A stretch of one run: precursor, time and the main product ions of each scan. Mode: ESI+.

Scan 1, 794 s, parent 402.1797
tall (above 30% of base peak): 296.125	225.988	99.081	225.065	240.076	222.134	239.165	148.966	100.077 | medium (5-30%): 221.050	300.013	171.101	91.035	314.286	295.160	167.003	149.975	299.022	227.002	184.973	72.958	168.053	385.276	156.987	123.128	138.867	238.742	228.045

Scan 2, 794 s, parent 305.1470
tall (above 30% of base peak): 163.958	109.054	259.218	121.082	287.206	123.077	164.890	68.983	135.009	133.081	111.087	245.189 | medium (5-30%): 269.066	189.148	213.218	199.123	56.964	95.133	97.052	119.137	107.047	151.064	145.104	137.112	161.031	149.146	146.995	202.186

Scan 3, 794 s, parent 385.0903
tall (above 30% of base peak): 225.006	239.049	221.102 | medium (5-30%): 119.077	299.050	149.030	227.034	167.020	99.108	91.119	295.124	72.980	102.098	202.090 | short (below 5%): 285.070	281.051	334.745	123.089	243.841	313.168	159.901	283.136	216.042	184.097	244.151	81.020	234.179	84.092

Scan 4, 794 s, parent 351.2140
tall (above 30% of base peak): 123.088	202.018	100.991	102.052	333.211	133.074	81.022 | medium (5-30%): 193.107	219.166	291.140	295.083	171.116	95.040	109.062	228.043	137.024	56.993	284.199	168.878	144.949	147.042	244.962	84.069	107.075	149.051	121.114	172.159	305.322

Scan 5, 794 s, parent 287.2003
tall (above 30% of base peak): 98.975	69.069	269.266	111.103	56.982	175.044	241.120	121.090	95.065	160.953	81.098	109.037	229.054	143.055	162.985 | medium (5-30%): 54.920	227.111	82.998	147.035	199.203	70.950	201.016	123.053	97.115	191.039	133.134	201.998	230.998

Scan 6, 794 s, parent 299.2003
tall (above 30% of base peak): 281.025	283.069	56.895	253.115 | medium (5-30%): 135.141	123.044	81.030	82.989	97.035	71.055	239.173	211.150	165.047	69.065	243.054	85.087	54.998	95.123	109.029	66.931	99.078	111.127	154.946	225.166	213.202	241.172	226.814	121.151

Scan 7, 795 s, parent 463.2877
tall (above 30% of base peak): 359.979	359.036	430.184 | medium (5-30%): 341.989	72.961	149.064	91.008	167.012	245.042	337.053	446.125	191.103	149.998	365.015 | short (below 5%): 287.109	341.304	122.986	105.016	225.055	343.940	95.033	133.110	121.036	223.054	204.836	445.296	144.972	109.111

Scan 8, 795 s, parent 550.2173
tall (above 30% of base peak): 241.013	240.093	239.040	222.149	224.949	372.019	221.113	242.013	224.143	225.939	223.058	297.022	298.120	300.148 | medium (5-30%): 299.015	149.040	295.938	166.897	370.969	302.276	369.910	295.131	300.727	535.266	150.986	227.200	228.019	91.058

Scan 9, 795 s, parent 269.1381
tall (above 30% of base peak): 99.036	100.051	56.943	54.961	71.053	109.079	158.082	68.972 | medium (5-30%): 123.130	110.087	210.158	83.090	81.061	228.149	70.061	85.115	112.098	223.995	96.021	84.113	252.271	136.958	106.963	135.899	98.044	57.903	137.919	150.194

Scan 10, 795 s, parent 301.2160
tall (above 30% of base peak): 283.002	255.232	241.870	99.098	57.004	133.017	123.100	86.063	159.074	69.014	216.026	109.093	212.931	241.261	125.997	173.122	186.908	214.916	170.937 | medium (5-30%): 94.969	245.039	81.091	113.072	217.150	199.075	149.044	257.281	185.122

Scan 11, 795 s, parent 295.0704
tall (above 30% of base peak): 225.085 | medium (5-30%): 91.032	72.955	227.048	56.949	221.091	133.090	222.187	277.211	217.007	137.000	193.116	164.982 | short (below 5%): 175.110	85.017	123.151	161.047	95.085	239.052	178.987	81.045	97.067	109.134	69.006	121.090	161.962	151.152	101.053

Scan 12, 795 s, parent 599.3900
tall (above 30% of base peak): 599.392 | medium (5-30%): 298.168	216.189	123.163	184.044	499.167	102.094	123.996	385.287	563.187 | short (below 5%): 483.122	120.934	355.039	357.176	354.252	142.057	132.967	392.283	81.036	167.210	553.227	467.320	293.090	327.159	477.815	534.398	521.134	290.231

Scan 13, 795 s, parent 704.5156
tall (above 30% of base peak): 133.087	89.080	554.203	177.151 | medium (5-30%): 273.071	183.834	141.040	70.923	340.908	418.346	240.114	292.950	314.026	172.207	87.012	131.095	624.051	616.846	161.068	83.020	513.268	73.034	336.322	120.089	684.431	626.364	627.134	422.284

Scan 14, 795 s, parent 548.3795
tall (above 30% of base peak): 133.030	531.392	89.017	249.133	205.233	147.088	86.962	165.050	84.999 | medium (5-30%): 429.171	123.107	447.239	530.138	130.982	497.462	411.244	513.487	119.010	290.131	498.352	359.078	201.113	179.058	209.099	383.331	293.191	521.694	239.034

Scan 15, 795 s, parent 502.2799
tall (above 30% of base peak): 88.016	119.142 | medium (5-30%): 123.146	135.166 | short (below 5%): 157.130	95.057	99.105	331.932	150.840	145.182	315.202	71.094	415.279	304.024	219.168	281.016	90.994	297.076	179.124	441.931	81.022	100.021	449.958	97.009	182.225	113.145	69.966	196.208

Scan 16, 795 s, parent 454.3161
tall (above 30% of base peak): 454.322	354.230	142.102	156.074 | medium (5-30%): 100.104	138.175	314.193	281.136	195.053 | short (below 5%): 123.083	133.156	89.046	55.907	239.124	80.974	174.187	436.080	211.160	56.944	184.228	419.279	199.153	57.889	71.070	394.177	151.166	436.420	210.195

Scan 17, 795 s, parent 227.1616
tall (above 30% of base peak): 54.956	83.060 | medium (5-30%): 73.054	209.068	56.978	69.031 | short (below 5%): 95.026	109.040	121.133	123.099	85.016	149.019	81.072	97.119	135.092	107.134	171.047

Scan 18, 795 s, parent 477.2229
tall (above 30% of base peak): 119.077	371.093	301.013	227.015	297.058	239.070	120.045	241.008	299.029	149.052	223.117	221.097	167.004	384.198 | medium (5-30%): 224.927	151.009	226.049	225.265	240.059	300.078	370.148	169.058	222.118	149.971	133.026	135.145	90.994	168.024

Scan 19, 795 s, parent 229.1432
tall (above 30% of base peak): 100.058 | medium (5-30%): 69.016	107.976	114.049	88.043	54.983	115.007	150.955	159.121	95.051 | short (below 5%): 56.982	83.050	105.137	67.004	173.072	183.028	81.063	71.007	145.056	72.996	97.035	121.027	131.074	111.129	122.978	155.015	187.071

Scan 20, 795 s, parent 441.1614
tall (above 30% of base peak): 99.067	119.026	352.190 | medium (5-30%): 132.997 | short (below 5%): 123.134	153.015	202.138	109.013	231.094	88.985	203.066	335.321	180.935	121.146	298.213	175.030	58.938	190.961	346.949	217.140	227.083	311.053

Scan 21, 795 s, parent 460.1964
tall (above 30% of base peak): 119.065	120.109 | medium (5-30%): 300.973	225.052	239.126	227.013	371.109	150.933	165.022	167.039	123.094	148.958	133.126	73.087	297.111	85.042	335.094	285.066	265.240	443.255	169.029	412.693	300.163	150.020	229.082 | short (below 5%): 282.934	240.095	91.074

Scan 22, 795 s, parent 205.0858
tall (above 30% of base peak): 164.965	149.928	164.015	191.076	148.952	87.047 | medium (5-30%): 54.918	146.135	123.996	118.984	69.036	160.055	93.110	134.896	163.168	84.871	107.047	100.076	187.828	177.975	91.024	131.968	128.953	106.105	122.101	120.047	84.015	121.040

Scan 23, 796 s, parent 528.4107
tall (above 30% of base peak): 89.012	133.043	85.095	114.034	71.035 | medium (5-30%): 177.159	511.261	86.996	327.283	371.285	56.942	395.448	457.239	134.980	117.077	119.071	414.495	97.112	326.971	80.986	172.035	228.220	285.230	238.909	227.055	429.213	267.318	284.153

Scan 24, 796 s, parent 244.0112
tall (above 30% of base peak): 115.049	68.971	161.928 | medium (5-30%): 109.068	134.005	217.864	96.990	98.938	111.042	72.926	111.947	113.860	147.135	101.102	128.903	81.014	211.089	161.167	235.993	102.072	216.129	132.025	227.895	58.079	171.887	163.984	185.995	66.903

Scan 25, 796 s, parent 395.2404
tall (above 30% of base peak): 133.089	120.989	335.166	225.066	199.157 | medium (5-30%): 301.080	105.094	95.018	196.981	377.215	359.211	161.152	261.170	231.137	170.962	83.025	98.895	56.980	81.009	84.955	149.054	109.078	119.073	122.982	173.088	185.002	279.142	125.007

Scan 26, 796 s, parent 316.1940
tall (above 30% of base peak): 216.158	316.198	102.115 | medium (5-30%): 123.088	175.979	159.018	298.142	57.006	85.044	260.119	188.143	140.019	92.055	71.044	184.023	91.033	54.972	253.136	115.022	187.101	81.095	216.831	97.122	84.085 | short (below 5%): 144.118	299.128	133.057	69.016

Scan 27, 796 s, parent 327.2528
tall (above 30% of base peak): 99.070	232.992 | medium (5-30%): 152.972	250.975	309.153	175.046	56.948	94.964	227.996	171.005	123.056	80.974	83.067	152.081	291.139	121.062	69.039	267.067	85.112	70.989	228.955	134.992 | short (below 5%): 137.114	111.034	253.243	207.106	113.078	271.147

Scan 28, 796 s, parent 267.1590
tall (above 30% of base peak): 56.930	95.075	109.031	68.996	99.008	179.123	133.175	249.128	123.084	149.050	239.132	151.177	81.057	225.241	97.077	207.188	121.062	100.949	221.199	107.004	161.022	118.999	54.959	147.149	164.962	84.992 | medium (5-30%): 193.101	67.013

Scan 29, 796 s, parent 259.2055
tall (above 30% of base peak): 173.038	241.164	217.271	101.110	128.991	203.164	111.023	147.130	123.077	95.118	56.997	132.988	213.109	175.150	81.059	161.008	185.077	199.030	145.046	156.901	54.891 | medium (5-30%): 143.062	189.012	231.127	200.969	137.146	119.082	159.094

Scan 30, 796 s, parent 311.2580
tall (above 30% of base peak): 239.057	221.056	225.011 | medium (5-30%): 73.004	91.045	56.975	251.157	81.072	95.068	97.093	110.996	227.035	293.021	85.057	123.037	109.048 | short (below 5%): 70.998	69.027	266.001	149.063	229.020	54.996	58.942	275.327	100.974	137.042	135.074	180.964

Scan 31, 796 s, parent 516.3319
tall (above 30% of base peak): 102.053 | medium (5-30%): 284.731	119.109	123.129	225.009	202.161	103.095	445.996	184.092	220.964	239.117	227.049	216.050	149.028	354.946	457.115	391.743	330.928	437.008	285.238	73.020	416.217 | short (below 5%): 295.101	167.036	460.303	433.247	84.043	367.382

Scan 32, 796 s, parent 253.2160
tall (above 30% of base peak): 199.171	157.036	195.038	56.965	69.068 | medium (5-30%): 54.990	83.081	97.135	109.078	237.105	80.980	121.092	181.081	123.045	213.140	143.040	85.080	135.161	171.011	111.134	71.060	149.146	139.084	99.090	107.139	137.029	159.073	92.965

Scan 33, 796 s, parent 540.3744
tall (above 30% of base peak): 540.381	207.168	261.099	197.126	184.016	361.259 | medium (5-30%): 522.344	300.974	285.091	157.031	487.150	451.204	101.141	89.049	172.984	225.057	151.076	284.180	364.419	177.186	85.930	239.178	302.942	355.179	133.035	303.249	362.917	232.910

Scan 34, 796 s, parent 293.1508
tall (above 30% of base peak): 122.959 | medium (5-30%): 196.962	101.061	233.040 | short (below 5%): 148.906	181.033	80.997	275.178	56.959	95.044	105.088	58.895	219.035	71.044	202.134

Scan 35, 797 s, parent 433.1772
tall (above 30% of base peak): 119.068	120.079 | medium (5-30%): 135.054	136.068	98.916 | short (below 5%): 129.052	69.010	416.279	147.043	133.092	57.034	107.042	210.882

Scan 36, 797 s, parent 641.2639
tall (above 30% of base peak): 623.330	567.285	369.170 | medium (5-30%): 313.116	449.129	254.999	467.210	181.002	393.181	585.427	331.042 | short (below 5%): 387.182	624.086	411.077	283.114	549.605	175.097	337.142	355.042	523.952	581.155	216.088	339.054

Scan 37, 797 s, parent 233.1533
tall (above 30% of base peak): 56.937	215.098	176.991	68.951	109.113	205.113	187.076	107.021	149.065	135.076	123.104	105.086	173.160	191.125	54.975	159.059 | medium (5-30%): 145.083	162.915	58.944	81.025	137.127	70.952	97.111	175.163	218.062	133.139	92.986	119.160

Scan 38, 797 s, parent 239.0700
tall (above 30% of base peak): 221.066	91.063	56.973	105.016	44.921	123.051	164.993	94.990	73.088	89.072	109.013 | medium (5-30%): 81.035	83.055	133.128	68.975	193.165	137.051	85.036	119.028	161.072	120.981	162.948	97.029	54.935	197.138	147.184	179.036	71.047

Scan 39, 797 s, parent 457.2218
tall (above 30% of base peak): 123.094	335.137	397.171	81.051	439.398	439.009	285.063	325.167	429.386	293.090	165.063	201.990	110.942 | medium (5-30%): 357.280	143.109	356.105	292.750	348.425	138.996	319.684	184.072	132.881	315.088	243.134	74.003	421.149	257.222	101.119

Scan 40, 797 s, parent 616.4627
tall (above 30% of base peak): 133.070	89.105	176.964	85.098	70.962 | medium (5-30%): 599.566	134.968	117.116	552.360	446.407	459.373	83.029	581.352	122.982	580.200	221.241	387.224	371.036	516.301	142.071	227.226	327.203	264.857	131.074	397.056	225.022	346.123	302.995

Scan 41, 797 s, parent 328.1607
tall (above 30% of base peak): 239.072	221.115	224.980 | medium (5-30%): 98.992	293.154	227.096	123.120	234.006	154.149	80.998	202.053	152.988	94.961	102.134	310.284	71.042	56.980	229.081	91.009	230.215	85.030	69.077	216.061	233.053	97.117 | short (below 5%): 145.041	215.056	191.076

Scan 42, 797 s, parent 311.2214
tall (above 30% of base peak): 239.019	221.028	225.034 | medium (5-30%): 91.098	73.045	293.162	227.069	56.910	85.084	95.021	109.149	69.038 | short (below 5%): 81.004	101.050	265.260	135.139	223.140	251.173	96.968	123.142	209.135	275.266	167.047	70.969	121.102	195.073	111.127	55.014

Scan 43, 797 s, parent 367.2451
tall (above 30% of base peak): 243.915	349.254	203.069	58.974	197.063	123.080	321.281	331.250 | medium (5-30%): 56.988	307.193	225.999	83.044	95.047	137.089	71.078	202.152	109.013	237.084	68.914	209.096	303.283	133.030	279.075	243.162	311.027	107.119	174.975	151.031

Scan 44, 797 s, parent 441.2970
tall (above 30% of base peak): 99.013	119.043	352.107 | medium (5-30%): 89.007	133.078	56.952	123.051	134.950	102.056	203.127 | short (below 5%): 153.011	127.020	58.908	181.158	108.994	422.919	315.215	381.203	84.878	423.322	81.013	265.137	121.119	198.859	226.159	165.054	243.106	69.001

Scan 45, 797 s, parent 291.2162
tall (above 30% of base peak): 121.098	249.202	197.067	123.028 | medium (5-30%): 109.087	104.962	273.156	165.029	95.022	85.073	175.049	81.043	212.995	161.075	89.056	189.082	71.073	147.079	107.027	231.067	203.073	164.035	159.009	255.058	59.004	199.135	69.067	181.081

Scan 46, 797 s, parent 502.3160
tall (above 30% of base peak): 88.103 | medium (5-30%): 135.152	484.427	313.290	415.278	102.094 | short (below 5%): 146.995	123.077	129.155	467.289	361.378	470.824	114.928	235.960	364.119	109.062	485.077	186.954	277.345	242.991	163.078	384.078	431.243	367.238	291.154	407.402	383.289	101.102

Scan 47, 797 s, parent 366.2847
tall (above 30% of base peak): 57.005	348.234	101.064	58.925	331.295	81.008	306.095	123.008	102.089	114.939	85.022	349.295	66.938 | medium (5-30%): 111.105	225.036	143.130	59.935	292.100	240.110	133.119	88.007	87.106	109.077	330.337	150.999	95.093	110.078	157.047

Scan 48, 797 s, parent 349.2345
tall (above 30% of base peak): 147.028	229.020	56.987 | medium (5-30%): 291.170	95.056	331.305	109.073	148.926	289.153	145.001	99.035	121.071	193.028	81.111	123.071	137.049	151.029	261.218	89.103	284.985	205.179	202.014	85.058	174.980	303.098	190.180	271.208	241.037

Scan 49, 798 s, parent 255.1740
tall (above 30% of base peak): 199.142	57.020	157.021	69.057 | medium (5-30%): 195.127	95.024	97.013	83.046	213.136	55.007	237.232	109.144	81.080	71.006	123.102	121.027	171.146	181.128	135.155	139.108	185.218	173.021	143.126	142.172	93.055	149.039	227.183	99.006

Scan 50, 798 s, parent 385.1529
tall (above 30% of base peak): 227.011	331.093	225.070	241.106	246.040	162.002 | medium (5-30%): 148.977	239.197	301.058	297.173	221.064	223.107	91.028	225.868	174.974	298.941	239.781	167.114	369.061	72.920	227.986	99.042	174.030	314.068	327.286	82.985	231.078	217.998

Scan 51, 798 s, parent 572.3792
tall (above 30% of base peak): 383.280	133.106 | medium (5-30%): 88.998	572.379	84.994	108.979	172.997	155.036	119.144	555.431	102.085 | short (below 5%): 537.374	141.185	176.908	371.194	372.218	554.041	97.049	555.073	267.204	397.329	229.141	543.224	72.902	390.985	131.162

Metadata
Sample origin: Homo sapiens
Instrument: Orbitrap Eclipse
Material: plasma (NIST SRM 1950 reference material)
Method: MS/MS in quadrupole linear ion trap
Project: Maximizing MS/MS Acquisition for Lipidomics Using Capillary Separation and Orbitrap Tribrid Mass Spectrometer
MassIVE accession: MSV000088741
